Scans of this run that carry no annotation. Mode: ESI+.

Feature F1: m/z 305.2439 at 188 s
BEGIN PEAKS
305.243 <100.0>
288.154 <1.1>
239.000 <3.1>
222.963 <3.0>
184.993 <2.7>
157.011 <5.1>
138.969 <5.9>
114.063 <5.0>
113.057 <8.6>
111.094 <11.1>
98.976 <0.7>
64.978 <4.1>
59.063 <2.1>
END PEAKS

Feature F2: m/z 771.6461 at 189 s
BEGIN PEAKS
771.638 <34.4>
711.342 <33.0>
539.063 <14.4>
405.421 <12.5>
386.332 <24.3>
244.190 <100.0>
228.194 <49.9>
209.157 <13.4>
208.171 <7.4>
195.050 <4.3>
173.131 <6.8>
163.149 <4.0>
107.087 <3.2>
59.063 <4.8>
END PEAKS

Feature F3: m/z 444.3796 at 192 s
BEGIN PEAKS
444.378 <87.1>
427.314 <2.0>
427.295 <2.7>
427.271 <2.2>
426.240 <3.1>
409.392 <3.4>
409.353 <2.7>
403.243 <2.7>
402.260 <8.2>
384.252 <28.4>
383.247 <2.6>
360.253 <3.5>
342.240 <36.0>
341.237 <11.8>
328.223 <6.9>
324.229 <100.0>
323.226 <30.9>
310.214 <20.9>
309.211 <7.0>
250.177 <9.3>
217.018 <2.5>
59.062 <43.2>
END PEAKS

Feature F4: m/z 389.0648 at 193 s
BEGIN PEAKS
389.064 <7.8>
371.053 <22.5>
329.244 <4.1>
329.002 <1.1>
195.035 <100.0>
152.988 <2.0>
134.978 <4.2>
116.968 <29.3>
END PEAKS

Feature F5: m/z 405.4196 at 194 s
BEGIN PEAKS
405.420 <100.0>
387.322 <0.9>
345.221 <0.6>
345.214 <1.2>
341.232 <0.7>
327.294 <0.5>
323.226 <1.9>
237.233 <4.6>
69.047 <0.6>
59.062 <0.7>
57.072 <0.5>
END PEAKS

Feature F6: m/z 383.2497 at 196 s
BEGIN PEAKS
383.255 <25.7>
366.335 <2.3>
365.333 <1.8>
359.261 <1.1>
359.244 <2.9>
341.237 <32.7>
323.224 <100.0>
322.195 <1.2>
98.978 <1.2>
59.063 <1.2>
END PEAKS

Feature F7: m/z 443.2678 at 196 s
BEGIN PEAKS
443.272 <17.9>
401.258 <9.8>
383.244 <34.8>
345.228 <1.6>
341.237 <41.5>
327.216 <7.9>
324.219 <1.2>
323.224 <100.0>
309.211 <28.4>
308.229 <1.9>
98.982 <1.6>
END PEAKS

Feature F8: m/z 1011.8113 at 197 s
BEGIN PEAKS
1011.806 <76.0>
951.777 <8.3>
951.728 <1.5>
727.538 <10.4>
727.466 <1.7>
685.548 <1.6>
685.518 <2.6>
667.515 <100.0>
653.507 <2.6>
635.498 <2.4>
607.494 <1.2>
443.269 <1.2>
401.249 <1.5>
309.211 <4.4>
END PEAKS

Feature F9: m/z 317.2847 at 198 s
BEGIN PEAKS
317.283 <100.0>
299.277 <27.8>
264.241 <6.5>
257.293 <6.4>
256.969 <19.3>
196.922 <28.1>
172.129 <5.3>
136.921 <4.7>
123.090 <17.8>
81.073 <7.2>
END PEAKS

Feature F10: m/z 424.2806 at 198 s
BEGIN PEAKS
424.286 <36.8>
407.343 <8.9>
401.255 <4.2>
383.281 <2.1>
383.259 <8.4>
383.248 <10.3>
364.256 <6.8>
350.271 <2.1>
342.199 <3.0>
341.236 <32.7>
329.178 <3.0>
323.227 <100.0>
266.154 <2.7>
255.165 <2.6>
239.154 <9.4>
239.146 <2.5>
237.154 <12.5>
167.031 <2.1>
149.023 <8.7>
133.085 <1.3>
96.999 <1.1>
END PEAKS

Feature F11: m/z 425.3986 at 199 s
BEGIN PEAKS
425.403 <7.5>
407.397 <19.6>
405.229 <19.6>
402.228 <7.3>
384.250 <21.4>
367.290 <23.3>
360.258 <13.8>
343.206 <38.3>
343.192 <13.5>
342.238 <18.0>
342.224 <9.0>
324.229 <100.0>
323.232 <13.1>
323.215 <8.7>
279.027 <12.2>
239.147 <11.3>
239.129 <15.0>
238.151 <7.2>
172.991 <30.3>
149.022 <11.9>
111.118 <7.7>
59.063 <14.0>
END PEAKS

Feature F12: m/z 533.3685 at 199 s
BEGIN PEAKS
473.320 <51.9>
441.987 <45.2>
429.263 <19.8>
429.231 <39.6>
413.293 <9.7>
195.036 <100.0>
59.071 <14.7>
59.063 <60.5>
57.041 <10.8>
END PEAKS

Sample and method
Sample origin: Mus musculus
Sample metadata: method: positive ion mode; genotype: db/db diabetic; health: diabetic; material: Plasma
Title: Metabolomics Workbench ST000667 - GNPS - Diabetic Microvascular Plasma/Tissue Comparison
